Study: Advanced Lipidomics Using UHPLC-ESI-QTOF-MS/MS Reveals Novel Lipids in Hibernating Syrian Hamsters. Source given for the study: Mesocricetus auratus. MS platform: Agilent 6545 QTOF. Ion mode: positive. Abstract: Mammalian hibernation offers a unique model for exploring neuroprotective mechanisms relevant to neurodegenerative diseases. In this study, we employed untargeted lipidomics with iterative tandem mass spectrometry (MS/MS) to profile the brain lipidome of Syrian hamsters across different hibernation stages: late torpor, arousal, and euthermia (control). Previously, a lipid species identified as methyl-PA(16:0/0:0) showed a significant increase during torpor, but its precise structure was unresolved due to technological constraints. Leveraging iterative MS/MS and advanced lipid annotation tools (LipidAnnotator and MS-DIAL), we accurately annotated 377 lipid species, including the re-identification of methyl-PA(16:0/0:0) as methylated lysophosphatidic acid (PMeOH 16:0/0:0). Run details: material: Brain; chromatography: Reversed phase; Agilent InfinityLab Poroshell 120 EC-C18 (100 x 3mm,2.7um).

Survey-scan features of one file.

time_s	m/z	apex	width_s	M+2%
551	184.0732	5.2e2	16	-
551	1217.8135	4.3e2	6	-
551	391.3518	3.9e2	5	-
552	814.5102	1.4e3	12	36
552	745.5623	1.1e3	8	-
552	876.5069	6.0e2	12	-
552	936.5522	5.4e2	14	-
552	601.3287	4.2e2	16	-
553	796.5446	1.1e3	12	-
553	850.5272	1.1e3	10	-
554	750.5422	5.1e2	9	-
554	892.5256	4.7e2	8	-
554	921.5608	4.3e2	12	-
554	880.5246	4.0e2	9	-
554	809.6561	3.9e2	10	-
554	469.3929	3.4e2	12	-
554	832.5796	3.2e2	6	-
555	944.4996	1.1e3	12	-
555	868.6530	9.0e2	12	-
555	863.5521	7.2e2	14	-
555	903.5157	4.8e2	13	-
555	854.5305	4.7e2	8	-
555	891.5273	3.4e2	9	-
555	702.5351	3.4e2	14	-
556	828.6674	5.1e2	9	-
556	745.5909	3.6e2	6	-
557	770.6124	1.0e3	11	-
557	443.3047	4.8e2	9	-
557	433.2751	2.7e2	9	-
558	742.5379	1.0e3	15	-
558	395.3051	6.5e2	10	-
558	862.5558	6.3e2	10	-
559	461.2855	5.5e2	8	-
559	423.3363	5.1e2	9	-
559	778.6089	4.0e2	8	-
559	340.3933	4.0e2	10	-
559	457.3223	3.2e2	8	-
559	732.5503	3.1e2	8	-
560	840.5689	1.8e3	17	-
560	409.3205	5.3e2	9	-
560	429.2891	4.7e2	9	-
560	726.5432	4.6e2	10	-
560	327.2021	3.7e2	7	-
560	241.0035	3.5e2	7	-
561	1484.1450	6.4e2	8	-
561	770.0617	1.3e3	8	-
561	864.0343	3.3e2	5	-
561	182.1651	3.2e2	8	-
562	1516.1308	5.9e2	11	41
562	743.5413	5.5e2	13	-
562	906.5348	4.1e2	20	-
562	333.3340	3.1e2	6	-
563	1513.1750	4.8e2	8	-
563	832.5870	4.2e2	10	-
563	101.1073	3.8e2	10	-
564	767.5641	1.0e3	9	-
564	602.4901	9.3e2	10	-
564	946.5724	7.3e2	18	-
564	626.3415	4.4e2	13	-
564	843.5298	3.5e2	12	-
564	872.5614	3.4e2	4	-
565	825.5593	9.1e2	18	-
565	566.3203	7.6e2	16	-
565	835.5291	5.8e2	9	-
565	848.6133	4.7e2	20	-
565	571.4611	4.2e2	15	-
565	112.0950	3.6e2	6	-
565	963.5712	3.2e2	15	-
565	1594.1792	7.5e2	9	76
565	1150.0454	4.7e2	6	-
565	1149.8488	4.1e2	7	-
566	1346.0969	9.8e2	10	52
566	881.5554	3.5e2	20	-
567	1550.1383	6.7e2	14	-
567	1188.3360	4.2e2	10	-
567	886.5479	4.0e2	15	-
567	1235.3371	3.8e2	7	-
567	826.5620	3.6e2	5	-
568	877.0447	1.3e3	14	-
568	772.0803	1.2e3	9	-
568	1542.6487	9.5e2	7	-
568	889.5674	8.9e2	16	-
568	962.5675	6.6e2	19	-
568	892.5699	5.0e2	16	-
568	1572.1203	4.6e2	9	-
568	1216.3571	3.9e2	8	-
569	928.5272	1.2e3	18	-
569	877.6650	1.2e3	13	-
569	834.6691	9.8e2	10	-
569	541.3076	7.5e2	14	-
569	1199.3281	4.4e2	12	-
569	1204.8501	3.6e2	5	-
569	897.5369	3.6e2	7	-
569	949.5488	2.6e2	17	-
569	1594.1011	2.5e2	6	-
570	804.0649	6.9e2	13	-
570	917.5437	4.4e2	10	-
571	822.5623	1.6e3	16	105
571	771.5782	1.2e3	11	-
571	970.5159	1.1e3	21	-
571	1551.1385	7.6e2	14	-
571	1256.3349	4.5e2	9	-
571	883.5211	2.9e2	9	-
572	876.5430	1.6e3	13	-
572	692.5240	6.1e2	12	-
572	880.5479	5.3e2	21	-
572	184.0730	5.1e2	7	-
572	1546.1624	4.7e2	12	-
572	878.0452	4.6e2	9	-
572	836.5462	4.1e2	9	-
572	904.5608	3.4e2	18	-
573	840.5271	1.7e3	18	-
573	768.5548	1.6e3	12	-
573	600.3254	1.1e3	17	-
573	765.5992	1.1e3	12	-
573	757.6221	1.5e3	13	-
573	868.5490	1.4e3	19	-
573	813.5448	1.1e3	42	-
573	803.5629	7.2e2	17	-
573	929.5308	6.7e2	20	-
573	971.5189	6.3e2	21	-
573	918.5401	5.0e2	17	-
573	884.5343	4.1e2	19	-
573	903.5276	3.9e2	15	-
575	856.5042	5.7e2	41	-
576	787.5542	8.5e2	13	-
576	701.4101	7.7e2	8	-
576	789.5641	4.2e2	6	-
576	839.5544	3.4e2	11	-
576	155.1546	3.2e2	10	-
576	360.3619	3.1e2	14	-
577	680.4799	1.8e3	12	-
577	737.5393	1.0e3	15	-
577	774.5417	4.7e2	14	-
578	804.6219	1.0e3	12	-
578	1552.1333	6.6e2	14	-
578	835.5263	5.6e2	29	-
578	754.6168	3.1e2	6	-
579	816.5727	1.2e3	36	-
579	746.5680	5.7e2	16	-
579	708.5114	4.9e2	16	-
580	385.3783	4.5e2	48	-
580	571.5484	3.9e2	7	-
580	391.3520	3.8e2	10	-
580	620.5727	3.8e2	9	-
580	924.0143	3.7e2	47	-
581	788.5565	4.2e2	18	-
582	457.3204	1.1e3	12	-
582	918.5190	8.0e2	8	-
582	444.3086	4.0e2	13	-
582	429.3751	4.0e2	21	-
582	805.6697	3.8e2	6	-
582	287.2080	3.2e2	12	-
582	944.5135	3.0e2	6	-
583	782.6497	1.5e3	11	-
583	570.5451	7.1e2	14	-
583	1024.4652	5.0e2	10	-
583	799.5953	4.2e2	6	-
584	423.3367	1.3e3	15	-
584	823.6461	6.1e2	14	-
584	924.5803	6.1e2	11	-
584	878.5054	5.2e2	11	-
584	100.0757	4.1e2	10	-
584	105.0284	3.9e2	12	-
584	876.5075	3.1e2	7	-
585	395.3047	1.8e3	13	-
585	800.6596	1.7e3	9	17
585	409.3205	1.6e3	13	-
585	429.2893	1.3e3	13	-
585	771.6000	7.5e2	11	-
585	804.6654	6.5e2	10	-
585	437.3515	5.9e2	16	-
585	401.3476	4.0e2	22	-
585	458.3241	3.0e2	9	-
585	431.3924	3.0e2	11	-
586	443.3048	1.3e3	14	-
586	747.6077	9.3e2	13	-
586	746.6124	9.0e2	13	-
586	732.5922	7.5e2	11	-
586	711.5365	3.5e2	7	-
586	377.3287	3.1e2	24	-
587	950.5959	1.5e3	12	23
587	1032.5985	4.3e2	9	-
587	784.6527	3.2e2	5	-
588	777.5951	1.3e3	10	-
588	825.6107	1.3e3	8	-
588	812.6719	5.8e2	21	-
588	176.1383	4.0e2	14	-
588	628.4989	3.4e2	30	-
589	598.5868	8.3e2	9	-
589	112.0951	5.0e2	12	-
589	140.1258	4.3e2	17	-
589	415.2732	3.6e2	12	-
590	388.3176	3.2e2	13	-
591	832.5828	1.2e3	13	-
591	497.4240	3.9e2	19	-
591	950.4466	3.3e2	8	-
592	844.5048	5.5e2	10	-
592	360.3622	3.9e2	6	-
594	340.3933	4.6e2	31	-
594	469.3930	3.8e2	33	-
594	333.3345	3.5e2	7	-
595	198.9931	4.3e2	13	-
595	403.2323	4.0e2	26	-
596	425.3662	3.5e2	9	-
597	839.5581	3.3e2	12	-
597	740.6018	3.3e2	6	-
597	938.5073	2.9e2	18	-
598	780.5946	8.8e2	10	-
598	758.6138	5.4e2	11	-
598	106.9655	5.3e2	33	-
598	176.1391	3.1e2	9	-
600	595.5879	1.7e3	20	-
601	155.1530	3.8e2	6	-
601	116.1430	3.5e2	7	-
601	214.2531	2.9e2	16	-
601	112.1112	2.8e2	9	-
602	537.5355	4.5e2	28	-
602	553.3686	4.2e2	15	-
602	287.2068	2.9e2	8	-
604	550.6281	1.3e3	21	-
604	755.6054	1.2e3	15	-
604	150.1125	7.9e2	74	-
604	596.5909	6.8e2	18	-
604	151.0963	3.8e2	11	-
605	164.1279	5.4e2	26	-
605	684.2033	4.9e2	8	-
605	188.9682	3.7e2	23	-
605	837.6079	3.0e2	9	-
606	788.5174	1.1e3	12	-
606	739.5244	1.0e3	12	-
606	717.5425	4.2e2	13	-
606	456.2852	3.5e2	9	-
606	702.5360	3.3e2	22	-
606	114.1101	3.1e2	24	-
608	761.5064	5.3e2	12	-
608	513.4198	4.0e2	67	-
608	803.6113	3.8e2	12	-
608	557.4472	3.5e2	19	-
608	836.6170	2.7e2	7	-
609	777.6453	6.9e2	13	-
609	140.1260	4.8e2	118	-
609	198.9923	4.1e2	8	-
609	773.6263	3.6e2	12	-
609	870.5214	3.6e2	9	-
610	1000.4644	5.5e2	10	-
611	516.4165	1.3e3	23	-
611	894.5208	6.3e2	13	-
611	854.5062	4.8e2	10	-
611	104.9925	3.8e2	14	-
611	737.5550	3.7e2	12	-
613	423.3361	8.9e2	10	-
613	120.0913	6.2e2	62	-
613	454.3469	5.4e2	110	-
613	384.2955	3.0e2	12	-
614	784.6650	1.1e3	12	-
614	845.6568	7.8e2	10	-
614	574.5158	6.3e2	6	-
614	552.5345	5.7e2	9	-
614	658.5097	5.4e2	68	-
614	806.6428	5.0e2	27	-
614	236.1274	3.7e2	45	-
614	864.6230	3.4e2	9	-
614	165.0550	3.4e2	18	-
614	437.3517	3.0e2	7	-
615	801.6116	1.6e3	11	-
615	599.4598	4.9e2	22	-
615	360.3623	4.4e2	20	-
615	498.4872	4.1e2	8	-
615	214.2524	2.8e2	9	-
615	497.4241	2.5e2	8	-
617	395.3049	1.4e3	13	-
617	1016.6046	7.0e2	9	-
617	763.5935	4.2e2	8	-
617	148.9536	2.9e2	12	-
618	403.2328	4.1e2	41	-
618	230.9567	3.1e2	8	-
618	429.3741	2.9e2	12	-
619	287.2070	4.1e2	36	-
619	425.3686	4.0e2	12	-
619	431.3914	3.6e2	33	-
619	333.3345	3.6e2	15	-
619	182.1645	3.0e2	8	-
619	176.1389	2.8e2	15	-
619	152.1074	2.7e2	11	-
621	294.2060	5.1e2	59	-
621	377.3317	3.8e2	11	-
621	443.3448	3.4e2	9	-
622	796.5816	6.6e2	8	-
624	226.1332	2.9e2	13	-
625	167.1539	3.6e2	39	-
625	615.4879	3.1e2	10	-
626	792.5640	5.4e2	15	-
628	190.9414	7.8e2	60	-
628	388.3175	3.2e2	13	-
629	285.2284	1.3e3	115	-
629	112.0951	6.3e2	39	-
629	114.1104	3.9e2	10	-
629	506.3899	2.8e2	10	-
631	148.0970	1.8e3	100	-
631	104.9922	5.3e2	24	-
631	766.5347	5.2e2	8	-
631	435.2661	3.6e2	28	-
631	813.5428	2.9e2	14	-
632	106.9653	7.1e2	56	-
633	377.3288	3.4e2	11	-
633	551.5047	3.2e2	8	-
635	223.1158	1.3e3	93	-
635	164.9250	3.7e2	39	-
635	564.3578	3.3e2	18	-
636	802.6762	1.6e3	13	-
636	605.5503	7.7e2	15	-
636	824.6578	5.8e2	11	-
636	926.5964	4.1e2	8	-
638	213.0086	5.3e2	108	-
638	182.1650	4.3e2	18	-
638	165.0551	3.6e2	17	-
639	789.6132	1.5e3	13	-
640	500.3788	5.1e2	103	-
640	742.6184	4.7e2	11	-
642	828.6920	1.2e3	11	-
642	850.6742	4.9e2	10	-
642	764.5994	4.4e2	11	-
642	176.1385	4.0e2	36	-
643	636.6032	8.2e2	15	-
643	188.9678	5.2e2	50	-
643	443.3448	4.0e2	20	-
645	425.3668	3.6e2	26	-
645	286.2318	3.1e2	22	-
645	732.5512	3.1e2	13	-
646	148.9533	4.6e2	30	-
647	388.3176	2.7e2	10	-
649	832.6518	4.9e2	21	-
649	236.1270	4.0e2	10	-
650	752.5583	1.2e3	12	-
650	676.5269	7.0e2	15	-
650	151.0962	3.4e2	8	-
651	796.5817	7.0e2	19	-
651	742.5715	4.4e2	15	-
651	268.9979	3.4e2	19	-
653	313.2735	4.2e2	30	-
654	327.2013	4.1e2	24	-
656	198.9928	5.4e2	32	-
656	196.1806	4.3e2	17	-
656	564.3582	3.4e2	12	-
657	815.6349	6.3e2	19	-
658	371.1625	3.9e2	33	-
660	812.6160	1.7e3	14	-
660	820.5226	9.4e2	12	-
660	814.6778	5.8e2	8	-
660	234.1853	4.4e2	26	-
661	836.6161	1.0e3	12	-
661	834.6086	3.8e2	9	-
662	796.6639	6.3e2	10	-
662	178.1231	4.5e2	19	-
662	836.6558	4.3e2	5	-
665	770.6042	1.3e3	13	-
665	732.5522	9.5e2	12	-
665	104.1070	3.4e2	8	-
666	786.6816	1.1e3	9	-
666	658.5357	6.5e2	13	-
668	828.5104	6.8e2	10	-
668	395.3537	4.9e2	13	-
668	808.6634	4.2e2	9	-
668	169.1337	4.0e2	11	-
668	850.5906	3.9e2	8	-
669	936.6168	1.1e3	9	-
669	892.6542	9.4e2	9	-
669	461.2858	5.2e2	130	-
669	333.3343	4.5e2	15	-
669	403.2332	4.5e2	44	-
669	924.0150	3.7e2	19	-
669	699.5612	3.1e2	6	-
670	800.6182	5.5e2	19	-
670	805.5792	5.2e2	22	-
670	608.6078	3.4e2	23	-
672	749.6142	8.2e2	15	-
672	294.2059	4.0e2	23	-
673	841.6486	3.9e2	9	-
673	230.2470	3.1e2	8	-
674	810.5845	1.9e3	6	-
674	876.6137	1.8e3	8	-
674	816.5889	8.8e2	7	-
674	610.5777	6.9e2	6	-
674	892.6102	5.1e2	5	-
674	171.1571	4.5e2	11	-
674	852.5708	4.0e2	5	-
674	399.3523	3.1e2	7	-
674	912.6781	3.0e2	6	-
675	443.3050	1.2e3	12	-
675	592.5658	8.0e2	8	-
675	852.6216	6.9e2	6	-
675	838.5335	5.2e2	5	-
675	879.5896	4.9e2	7	-
675	477.3688	4.1e2	42	-
675	629.5049	3.7e2	9	-
676	429.2891	1.2e3	13	-
676	456.2853	4.2e2	29	-
676	384.2953	3.8e2	33	-
676	400.3457	3.7e2	12	-
